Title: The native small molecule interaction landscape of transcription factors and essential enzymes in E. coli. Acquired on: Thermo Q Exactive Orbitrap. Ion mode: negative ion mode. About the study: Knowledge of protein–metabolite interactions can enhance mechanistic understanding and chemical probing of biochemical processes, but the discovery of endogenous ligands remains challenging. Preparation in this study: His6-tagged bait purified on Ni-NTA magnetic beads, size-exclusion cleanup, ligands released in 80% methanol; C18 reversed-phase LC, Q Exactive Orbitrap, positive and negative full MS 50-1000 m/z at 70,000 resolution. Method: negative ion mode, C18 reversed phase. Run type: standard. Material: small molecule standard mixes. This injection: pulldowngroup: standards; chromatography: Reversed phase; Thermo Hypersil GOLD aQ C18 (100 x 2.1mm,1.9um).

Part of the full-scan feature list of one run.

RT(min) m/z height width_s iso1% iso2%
4.96 489.827 2.1e4 25 - -
4.96 223.095 1.9e4 12 - -
4.98 299.223 8.2e4 11 - -
4.98 306.910 7.7e4 102 - -
4.98 428.820 4.2e4 73 - -
4.98 584.816 4.0e4 85 - -
4.98 522.829 3.3e4 51 - -
4.98 522.850 3.2e4 55 - -
4.98 398.844 3.1e4 53 - -
4.98 366.913 2.4e4 45 - -
4.98 542.805 2.3e4 28 - -
4.99 447.167 6.5e4 4 - -
4.99 249.149 4.6e4 19 - -
4.99 365.270 4.3e4 15 - -
4.99 205.159 4.2e4 4 - -
4.99 668.791 2.6e4 19 - -
4.99 526.829 2.5e4 27 - -
4.99 455.833 2.5e4 18 - -
4.99 277.922 2.3e4 23 - -
4.99 438.880 2.1e4 15 - -
5.01 316.145 8.9e4 38 24 -
5.01 328.890 3.0e4 93 - -
5.01 352.898 2.9e4 62 - -
5.01 295.889 2.1e4 38 - -
5.01 322.941 2.1e4 12 - -
5.01 371.171 2.1e4 17 - -
5.01 154.946 2.0e4 15 - -
5.01 339.217 1.7e4 6 - -
5.03 484.854 1.2e5 77 - -
5.05 353.270 1.0e5 18 23 -
5.05 387.286 3.0e4 13 - -
5.05 287.223 2.7e4 12 - -
5.05 584.798 2.1e4 17 - -
5.05 457.317 2.1e4 7 - -
5.06 476.860 9.1e4 107 - -
5.06 517.129 6.0e4 19 - -
5.06 456.822 2.6e4 57 - -
5.06 429.213 2.1e4 16 - -
5.08 371.280 9.2e4 13 - -
5.08 435.875 8.2e4 83 - -
5.08 445.070 5.8e4 5 - -
5.08 402.917 5.3e4 140 - -
5.08 337.275 2.8e4 6 - -
5.08 366.849 2.7e4 76 - -
5.08 456.857 2.5e4 32 - -
5.08 427.098 2.5e4 7 - -
5.08 554.826 2.3e4 7 - -
5.08 301.061 1.9e4 15 - -
5.10 397.296 4.8e4 39 - -
5.10 555.806 2.4e4 20 - -
5.10 328.859 1.9e4 12 - -
5.12 498.870 8.1e4 96 - -
5.12 240.950 3.0e4 74 - -
5.12 260.902 2.5e4 11 - -
5.12 270.883 1.9e4 4 - -
5.14 636.796 6.1e4 87 - -
5.14 211.170 4.7e4 21 - -
5.14 514.864 3.8e4 76 - -
5.14 405.268 3.4e4 38 - -
5.14 175.016 3.0e4 60 - -
5.14 512.822 2.1e4 13 - -
5.14 182.945 1.7e4 12 - -
5.15 582.822 1.2e5 85 - -
5.15 283.228 1.2e5 21 22 -
5.15 285.207 9.5e4 92 - -
5.15 339.233 9.4e4 4 - -
5.15 327.861 6.3e4 83 - -
5.15 452.845 4.6e4 85 - -
5.15 326.864 3.6e4 87 - -
5.15 466.845 2.4e4 32 - -
5.15 239.092 2.1e4 19 - -
5.15 379.286 1.8e4 8 - -
5.17 176.959 8.8e4 150 - -
5.17 188.971 6.2e4 108 - -
5.17 352.857 5.0e4 103 - -
5.17 441.322 4.0e4 65 - -
5.17 222.899 3.7e4 116 - -
5.17 666.774 3.6e4 76 - -
5.17 496.807 3.5e4 97 - -
5.17 169.437 2.9e4 86 - -
5.17 565.832 2.9e4 63 - -
5.17 253.181 2.4e4 10 - -
5.17 622.789 2.3e4 9 - -
5.17 321.210 2.1e4 6 - -
5.17 279.918 2.0e4 12 - -
5.17 287.205 2.0e4 23 - -
5.17 169.086 1.9e4 13 - -
5.19 296.882 1.2e5 118 - -
5.19 490.857 1.0e5 111 - -
5.19 652.760 7.4e4 65 - -
5.19 616.839 6.7e4 99 - -
5.19 538.829 5.6e4 67 - -
5.19 762.775 5.3e4 51 - -
5.19 503.862 4.1e4 98 - -
5.19 442.839 3.6e4 111 - -
5.19 558.777 2.9e4 44 - -
5.19 279.894 2.9e4 69 - -
5.19 312.921 2.8e4 63 - -
5.19 506.852 2.8e4 60 - -
5.19 484.836 2.3e4 10 - -
5.19 277.003 2.2e4 12 - -
5.19 355.176 2.1e4 17 - -
5.20 313.275 9.6e4 8 - -
5.20 503.129 7.4e4 7 - -
5.20 346.902 4.4e4 116 - -
5.20 439.306 2.8e4 49 - -
5.22 548.852 1.0e5 83 - -
5.22 455.142 3.9e4 118 - -
5.22 372.869 2.4e4 26 - -
5.22 752.718 2.1e4 9 - -
5.24 479.224 6.7e4 4 - -
5.24 371.316 4.3e4 11 - -
5.24 525.807 3.2e4 84 - -
5.24 426.839 2.7e4 59 - -
5.24 276.948 2.2e4 42 - -
5.26 520.815 2.9e4 42 - -
5.26 284.856 2.3e4 16 - -
5.26 746.797 2.2e4 25 - -
5.27 530.841 1.1e5 97 - -
5.27 694.788 8.0e4 63 - -
5.27 424.843 7.8e4 85 - -
5.27 436.886 7.6e4 103 - -
5.27 420.892 7.3e4 97 - -
5.27 219.175 7.1e4 13 - -
5.27 321.904 6.9e4 101 - -
5.27 285.243 6.1e4 19 - -
5.27 453.842 5.9e4 81 - -
5.27 720.747 4.9e4 83 - -
5.27 313.856 4.0e4 83 - -
5.27 457.819 3.7e4 75 - -
5.27 614.794 3.5e4 70 - -
5.27 704.768 3.1e4 57 - -
5.27 454.857 3.0e4 45 - -
5.27 474.826 2.4e4 40 - -
5.27 297.135 2.2e4 27 - -
5.27 443.813 2.0e4 14 - -
5.29 214.189 8.8e4 12 - -
5.29 322.887 6.7e4 82 - -
5.29 474.864 5.0e4 101 - -
5.29 453.866 3.2e4 79 - -
5.29 678.810 2.4e4 40 - -
5.29 483.333 2.0e4 13 - -
5.29 264.161 2.0e4 5 - -
5.29 401.254 1.9e4 8 - -
5.31 231.050 2.4e4 22 - -
5.31 201.076 2.0e4 14 - -
5.33 272.959 9.8e4 8 - -
5.33 274.957 5.5e4 146 - -
5.33 606.818 4.5e4 79 - -
5.33 463.255 2.3e4 27 - -
5.33 550.848 2.3e4 33 - -
5.33 167.034 1.7e4 12 - -
5.35 176.951 5.3e4 146 - -
5.35 590.789 4.8e4 94 - -
5.35 572.797 2.8e4 52 - -
5.35 423.312 2.4e4 11 - -
5.35 178.999 2.1e4 7 - -
5.35 327.190 2.1e4 24 - -
5.35 387.883 2.0e4 15 - -
5.36 295.228 1.2e5 21 25 -
5.36 323.884 8.6e4 92 - -
5.36 381.301 6.3e4 12 - -
5.36 389.255 2.6e4 47 - -
5.36 403.270 2.3e4 6 - -
5.36 327.145 2.2e4 9 - -
5.36 377.272 2.2e4 5 - -
5.36 399.275 2.1e4 16 - -
5.38 397.116 1.0e5 5 - -
5.38 325.275 8.7e4 13 - -
5.38 267.158 8.1e4 5 - -
5.38 463.291 7.4e4 4 - -
5.38 313.151 6.7e4 6 - -
5.38 319.099 6.1e4 7 - -
5.38 527.073 4.4e4 6 - -
5.38 507.281 2.0e4 14 - -
5.38 397.224 1.9e4 11 - -
5.40 340.916 9.1e4 125 - -
5.40 239.059 8.5e4 4 - -
5.40 327.290 2.6e4 7 - -
5.41 327.254 9.6e4 101 - -
5.41 427.201 3.8e4 36 - -
5.41 451.342 3.0e4 20 - -
5.41 766.737 2.7e4 6 - -
5.41 290.075 2.4e4 7 - -
5.41 237.186 2.4e4 10 - -
5.41 285.171 2.3e4 15 - -
5.41 359.207 2.2e4 11 - -
5.41 299.095 2.0e4 6 - -
5.43 549.201 6.7e4 5 - -
5.43 487.232 3.4e4 4 - -
5.43 272.922 2.5e4 81 - -
5.45 245.191 8.1e4 4 - -
5.45 169.086 1.9e4 6 - -
5.47 454.857 3.2e4 37 - -
5.47 531.144 3.0e4 5 - -
5.47 287.113 2.6e4 37 - -
5.47 243.909 2.6e4 51 - -
5.47 312.904 2.2e4 13 - -
5.47 443.814 2.0e4 15 - -
5.47 438.881 1.9e4 5 - -
